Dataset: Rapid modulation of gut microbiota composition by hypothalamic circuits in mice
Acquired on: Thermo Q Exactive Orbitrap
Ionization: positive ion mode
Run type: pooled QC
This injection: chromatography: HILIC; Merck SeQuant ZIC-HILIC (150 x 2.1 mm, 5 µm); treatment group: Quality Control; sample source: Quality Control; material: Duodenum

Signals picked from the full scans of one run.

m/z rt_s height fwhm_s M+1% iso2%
714.5061 206 2.8e5 23 38 -
498.2895 206 2.3e5 20 35 -
480.2775 206 2.2e5 13 - -
742.5374 206 1.8e5 23 48 -
428.3519 206 1.4e5 16 - -
401.2026 206 1.3e5 13 - -
256.2996 206 1.2e5 13 - -
209.1284 206 9.7e4 13 - -
766.5353 206 6.0e4 19 - -
738.5051 206 5.1e4 16 - -
464.2490 206 4.9e4 16 - -
118.0862 209 1.3e6 32 - -
368.3519 209 1.1e6 13 25 -
240.0356 209 9.4e5 16 6 10
190.0709 209 7.0e5 13 - -
486.2330 209 5.1e5 13 28 -
283.1034 209 4.3e5 13 - -
370.3676 209 4.3e5 13 34 -
130.0499 209 3.3e5 23 - -
168.0654 209 2.8e5 45 - -
176.0375 209 2.2e5 16 - -
397.2440 209 1.3e5 19 - -
208.0638 209 1.2e5 13 - -
716.5208 209 1.2e5 23 55 -
227.1024 209 1.2e5 32 - -
113.0709 209 1.2e5 29 - -
387.1691 209 6.5e4 13 - -
357.1765 209 5.4e4 23 - -
476.3060 209 4.8e4 23 - -
209.1382 209 3.6e4 101 - -
272.1237 213 4.6e5 13 - -
232.1806 213 4.3e5 20 16 -
320.2944 213 4.0e5 13 28 -
104.0528 213 3.9e5 16 - -
340.3206 213 2.8e5 13 - -
256.2632 213 2.6e5 16 - -
148.0603 213 2.5e5 13 - -
240.1591 213 2.3e5 13 - -
126.0661 213 2.1e5 16 - -
364.3203 213 1.9e5 13 - -
83.0802 213 1.8e5 16 - -
395.1666 213 1.4e5 13 - -
134.0269 213 1.3e5 16 - -
244.1289 213 1.1e5 16 - -
373.2076 213 1.1e5 13 - -
207.1856 213 1.1e5 13 - -
364.1863 213 1.1e5 13 - -
447.2264 213 1.0e5 16 - -
302.1706 213 1.0e5 23 - -
656.3967 213 9.6e4 16 - -
471.3055 213 8.3e4 16 - -
413.2386 213 7.7e4 16 - -
150.0549 213 6.1e4 55 - -
345.1764 213 6.1e4 23 - -
276.1009 213 5.3e4 29 - -
171.0763 213 5.2e4 65 - -
247.1287 213 4.3e4 20 - -
181.0719 213 4.0e4 55 - -
192.1747 213 3.7e4 39 - -
152.0584 213 3.7e4 65 - -
167.0814 213 3.4e4 52 - -
145.1083 213 3.4e4 49 - -
427.2549 213 3.3e4 36 - -
199.1804 213 3.3e4 65 - -
353.0830 216 1.4e6 16 10 8
180.1381 216 6.1e5 16 12 -
718.5373 216 2.6e5 42 42 -
358.3310 216 2.2e5 20 - -
314.3049 216 1.5e5 10 - -
240.1227 216 1.5e5 16 - -
367.2376 216 1.4e5 13 - -
486.2917 216 1.1e5 20 - -
759.4349 216 8.5e4 16 - -
263.0694 216 6.8e4 13 - -
162.1276 216 5.9e4 16 - -
312.2892 216 4.0e4 13 - -
359.1918 216 3.7e4 26 - -
95.0563 216 3.6e4 59 - -
258.2788 219 1.7e6 10 - -
228.2320 219 4.7e5 13 - -
140.0705 219 3.3e5 16 - -
454.2656 219 3.2e5 16 - -
343.1970 219 2.6e5 16 - -
148.0364 219 1.9e5 13 - -
331.1607 219 1.8e5 16 - -
691.5093 219 1.7e5 36 - -
393.1511 219 1.6e5 13 - -
286.1393 219 1.0e5 20 - -
193.1698 219 1.0e5 20 - -
103.9551 219 8.1e4 49 - -
148.0346 219 7.3e4 13 - -
108.0807 219 6.6e4 39 - -
372.2320 219 6.1e4 32 - -
504.2068 219 4.7e4 13 - -
83.0501 219 4.4e4 33 - -
148.0908 219 4.3e4 16 - -
105.9534 219 3.8e4 62 - -
176.1135 219 3.7e4 59 - -
185.0920 219 3.4e4 36 - -
152.0497 223 1.8e6 20 3 4
414.3725 223 1.4e6 13 29 -
428.3883 223 1.4e6 16 32 -
125.0961 223 8.2e5 20 9 -
647.3386 223 5.1e5 23 37 11
234.0792 223 4.6e5 16 - -
115.0502 223 4.4e5 13 - -
426.3724 223 3.4e5 20 36 -
257.1129 223 2.9e5 16 - -
131.0161 223 2.7e5 16 - -
517.3467 223 1.3e5 16 - -
387.2232 223 1.1e5 33 - -
512.2672 223 6.0e4 33 - -
110.0600 223 6.0e4 42 - -
186.1851 223 4.2e4 16 - -
227.1540 223 4.1e4 13 - -
514.3227 223 3.6e4 26 - -
221.1105 226 9.5e5 13 - -
289.2269 226 2.7e5 13 - -
154.1225 226 1.9e5 16 - -
424.3567 226 9.5e4 13 - -
144.1747 226 8.2e4 20 - -
148.0475 226 6.9e4 13 - -
151.0464 226 4.2e4 13 - -
651.3450 226 3.7e4 19 - -
306.1113 229 5.5e5 19 14 -
446.2240 229 4.3e5 16 - -
690.5060 229 3.4e5 36 - -
152.1069 229 2.0e5 26 - -
194.1175 229 1.8e5 29 - -
412.3568 229 1.7e5 16 25 -
498.3243 229 1.2e5 19 - -
226.1646 229 3.9e4 39 - -
182.0810 229 3.9e4 29 - -
140.1069 229 3.7e4 42 - -
720.5459 229 3.6e4 29 - -
84.0807 232 1.4e6 39 - -
182.1902 232 1.2e6 13 - -
118.0862 232 1.1e6 23 - -
416.3882 232 7.0e5 13 30 -
286.1756 232 2.4e5 16 - -
144.0655 232 1.7e5 49 - -
402.1977 232 1.6e5 16 - -
316.1862 232 1.0e5 19 - -
179.1541 232 9.6e4 19 - -
440.2498 232 8.6e4 23 - -
463.2520 232 7.3e4 16 - -
196.1331 232 5.9e4 33 - -
534.3288 232 5.9e4 46 - -
220.1693 232 5.6e4 26 - -
456.2813 232 4.8e4 26 - -
497.3032 232 4.3e4 16 - -
548.3244 232 3.9e4 13 - -
182.9851 232 3.6e4 59 - -
464.2820 236 8.7e5 55 28 -
482.2931 236 7.5e5 52 29 -
60.0447 236 3.6e5 39 - -
326.2069 236 2.4e5 16 - -
349.2480 236 1.3e5 13 - -
371.1920 236 9.2e4 16 - -
205.1698 236 8.1e4 13 - -
442.2293 236 7.6e4 16 - -
350.1372 236 6.9e4 16 - -
389.1846 236 6.4e4 13 - -
316.1498 236 6.4e4 16 - -
442.2655 236 6.2e4 39 - -
196.1080 236 5.8e4 16 - -
517.2638 236 4.8e4 19 - -
97.0760 236 4.7e4 131 - -
83.0716 236 4.3e4 13 - -
195.1127 236 3.8e4 19 - -
692.5134 236 3.6e4 33 - -
502.4979 236 3.4e4 26 - -
220.1000 239 2.5e5 23 - -
155.1542 239 2.3e5 10 - -
372.3468 239 2.1e5 19 - -
257.1644 239 1.1e5 13 - -
211.1075 239 1.1e5 19 - -
414.2339 239 1.0e5 19 - -
403.1643 239 9.7e4 16 - -
587.3399 239 6.5e4 16 - -
176.1433 239 6.2e4 16 - -
129.3309 239 5.4e4 32 - -
326.1706 239 5.2e4 19 - -
86.0235 239 4.8e4 189 - -
472.2758 239 4.8e4 29 - -
550.3404 239 4.4e4 36 - -
226.1225 242 1.5e6 10 - -
222.1851 242 2.4e5 23 - -
580.2430 242 1.8e5 19 34 -
517.3702 242 1.4e5 36 25 -
545.2927 242 1.4e5 19 - -
517.3622 242 1.3e5 23 - -
562.3190 242 7.6e4 13 - -
218.1650 242 7.3e4 16 - -
384.1859 242 5.1e4 13 - -
402.3573 242 5.1e4 13 - -
236.2007 242 5.0e4 32 - -
192.1382 242 3.6e4 36 - -
122.0964 245 6.5e5 32 9 -
173.1324 245 6.1e5 13 - -
186.2215 245 1.9e5 26 - -
358.3311 245 1.3e5 19 - -
165.1385 245 8.4e4 29 - -
315.2639 245 4.5e4 23 - -
526.2643 245 4.2e4 16 - -
60.0447 248 3.3e5 13 - -
180.1382 248 2.6e5 16 - -
227.1388 248 2.0e5 20 15 -
191.1543 248 1.5e5 13 - -
142.1590 248 1.2e5 16 - -
243.1490 248 1.2e5 10 - -
601.3189 248 6.9e4 16 - -
534.3569 248 4.9e4 26 - -
249.0537 248 4.3e4 26 - -
128.1433 248 3.8e4 20 - -
118.0862 252 1.0e6 16 - -
444.3834 252 8.2e5 13 29 -
162.1277 252 2.1e5 13 - -
104.0528 252 1.4e5 13 - -
194.1539 252 1.3e5 13 - -
240.1956 252 1.1e5 16 - -
293.1857 252 1.0e5 16 - -
229.1180 252 8.8e4 20 - -
208.1695 252 8.8e4 13 - -
247.1286 252 8.2e4 20 - -
204.1495 252 6.6e4 16 - -
329.1816 252 5.5e4 16 - -
187.1229 252 5.5e4 23 - -
208.1331 252 5.3e4 16 - -
178.1226 252 5.1e4 39 - -
310.0589 252 3.7e4 13 - -
312.1914 255 8.6e5 20 19 -
414.3361 255 3.1e5 10 - -
442.3677 255 2.3e5 13 36 -
375.1868 255 1.3e5 20 - -
387.1869 255 1.2e5 20 - -
496.3267 255 1.2e5 16 - -
215.1389 255 9.2e4 59 - -
503.3154 255 8.8e4 29 - -
326.1090 255 7.9e4 13 - -
513.3535 255 6.8e4 16 - -
184.1332 255 3.8e4 32 - -
412.3049 255 3.8e4 13 - -
514.2834 258 3.2e5 19 - -
158.0997 258 2.6e5 13 - -
284.2944 258 1.9e5 10 - -
226.1436 258 1.7e5 19 - -
196.1696 258 1.2e5 19 - -
261.1078 258 1.2e5 16 - -
661.3184 258 8.4e4 20 46 -
239.1389 258 6.6e4 19 - -
601.3557 258 4.3e4 13 - -
440.3518 258 4.2e4 39 - -
175.0712 258 3.9e4 13 - -
228.2320 258 3.4e4 23 - -
139.1230 258 3.3e4 20 - -
496.2719 261 4.1e5 19 32 -
430.3678 261 2.8e5 19 33 -
320.1601 261 1.6e5 19 - -
219.0975 261 1.4e5 13 - -
163.1229 261 1.3e5 10 - -
173.1073 261 1.3e5 39 - -
767.4004 261 1.1e5 13 - -
428.3519 261 8.0e4 36 - -
177.1386 261 5.9e4 16 - -
201.0871 261 4.5e4 13 - -
515.3147 265 7.7e5 42 26 -
160.1695 265 7.1e5 16 - -
534.3084 265 5.5e5 10 - -
155.1066 265 3.1e5 13 - -
372.3466 265 2.6e5 13 25 -
150.1276 265 2.4e5 23 - -
498.2883 265 2.2e5 39 - -
174.1025 265 2.1e5 23 - -
269.1006 265 1.6e5 16 - -
324.2895 265 9.8e4 26 - -
138.1278 265 9.1e4 23 - -
478.2613 265 5.0e4 23 - -
118.0862 268 1.4e6 29 - -
636.3422 268 1.4e6 13 41 -
316.2114 268 7.3e5 19 16 -
84.0574 268 6.6e5 23 5 -
446.3989 268 4.3e5 26 31 -
373.2075 268 3.4e5 19 - -
342.2998 268 2.7e5 45 - -
312.1296 268 2.5e5 16 - -
513.2998 268 2.5e5 13 27 -
121.0397 268 2.1e5 13 - -
190.1337 268 2.0e5 23 - -
792.5750 268 2.0e5 26 - -
166.0722 268 1.3e5 19 - -
347.1343 268 1.1e5 19 - -
868.4587 268 1.0e5 19 - -
115.1229 268 9.9e4 19 - -
788.5415 268 9.6e4 13 - -
282.1194 268 7.0e4 36 - -
343.1971 268 6.0e4 42 - -
345.1769 268 5.8e4 19 - -
137.0879 271 9.9e5 10 - -
137.0019 271 9.6e5 13 - -
650.3215 271 9.4e5 23 42 -
137.0385 271 9.1e5 19 - -
137.0370 271 7.8e5 23 - -
182.1539 271 6.3e5 23 15 -
272.1600 271 4.6e5 19 18 -
60.0447 271 3.7e5 23 - -
634.3271 271 3.2e5 13 - -
404.1420 271 3.0e5 13 - -
272.1853 271 2.3e5 19 - -
290.1343 271 1.7e5 23 - -
138.0297 271 1.5e5 13 - -
136.0378 271 1.3e5 13 - -
357.2127 271 1.2e5 29 - -
197.0919 271 7.0e4 19 - -
238.1434 271 6.1e4 36 - -
521.5116 271 5.5e4 46 - -
258.2064 271 4.9e4 16 - -
786.3585 271 4.8e4 13 - -
83.0740 271 3.6e4 52 - -
100.0756 274 1.2e6 16 - -
274.0807 274 7.2e5 13 - -
154.0721 274 6.8e5 16 - -
885.5706 274 5.5e5 16 39 -
480.3538 274 4.4e5 13 - -
110.0348 274 4.3e5 13 - -
119.0352 274 4.0e5 13 - -
183.0915 274 3.5e5 19 - -
159.0278 274 3.1e5 16 - -
361.1712 274 2.9e5 19 - -
883.5543 274 2.0e5 16 - -
884.5556 274 1.8e5 13 - -
175.0017 274 1.7e5 13 - -
160.0617 274 1.4e5 13 - -
135.0664 274 1.3e5 13 - -
401.2390 274 1.3e5 26 - -
197.0780 274 1.2e5 13 - -
67.0286 274 9.5e4 16 - -
300.2893 274 9.3e4 42 - -
573.3557 274 8.6e4 19 - -
158.0963 274 8.4e4 29 - -
182.1035 274 8.1e4 13 - -
155.0815 274 8.0e4 29 - -
139.0865 274 7.7e4 137 - -
119.0330 274 7.3e4 13 - -
239.1487 274 7.0e4 59 - -
195.1493 274 6.5e4 29 - -
181.1334 274 6.1e4 45 - -
102.0371 274 4.4e4 42 - -
98.0964 274 4.0e4 16 - -
251.1850 274 3.9e4 107 - -
652.3374 278 8.7e5 19 30 14
137.0041 278 8.1e5 13 - -
387.2233 278 3.4e5 23 22 -
764.5440 278 3.3e5 19 46 -
66.0340 278 1.9e5 258 - -
250.1044 278 1.9e5 16 - -
79.9897 278 1.7e5 46 - -
494.3471 278 1.5e5 13 - -
794.5897 278 1.3e5 19 39 -
388.2537 278 1.1e5 98 - -
123.0854 278 1.1e5 42 - -
793.5765 278 1.1e5 26 - -
432.2798 278 9.5e4 85 - -
200.1069 278 7.7e4 36 - -
330.2997 278 7.2e4 13 - -
780.4399 278 6.2e4 26 - -
476.2168 278 5.7e4 23 - -
81.0642 278 4.8e4 174 - -
130.1590 281 1.6e6 26 - -
74.0964 281 1.0e6 117 - -
766.5588 281 9.2e5 19 48 -
272.0999 281 6.8e5 13 17 -
160.1332 281 4.4e5 19 - -
60.0810 281 3.0e5 107 - -
145.1335 281 1.5e5 85 - -
276.1011 281 7.3e4 16 - -
749.5300 281 6.9e4 23 - -
552.2066 281 5.9e4 23 - -
576.3014 281 5.8e4 13 - -
132.1019 284 1.8e6 52 - -
130.0863 284 1.8e6 52 - -
118.0862 284 1.4e6 23 - -
100.0757 284 1.3e6 26 - -
369.2128 284 1.8e5 20 - -
150.0774 284 1.4e5 32 - -
432.2086 284 1.1e5 16 - -
331.0954 284 1.1e5 32 - -
151.1230 284 1.1e5 32 - -
124.0757 284 9.6e4 46 - -
577.5192 284 5.5e4 16 - -
566.2277 284 4.7e4 26 - -
123.0997 284 4.5e4 66 - -
215.1026 284 3.6e4 23 - -
97.0396 284 3.4e4 26 - -
130.0499 287 1.7e6 13 5 -
259.2013 287 3.0e5 26 - -
84.0443 287 1.6e5 72 - -
267.0972 287 1.4e5 13 - -
229.1697 287 1.2e5 13 - -
141.1135 287 1.1e5 59 - -
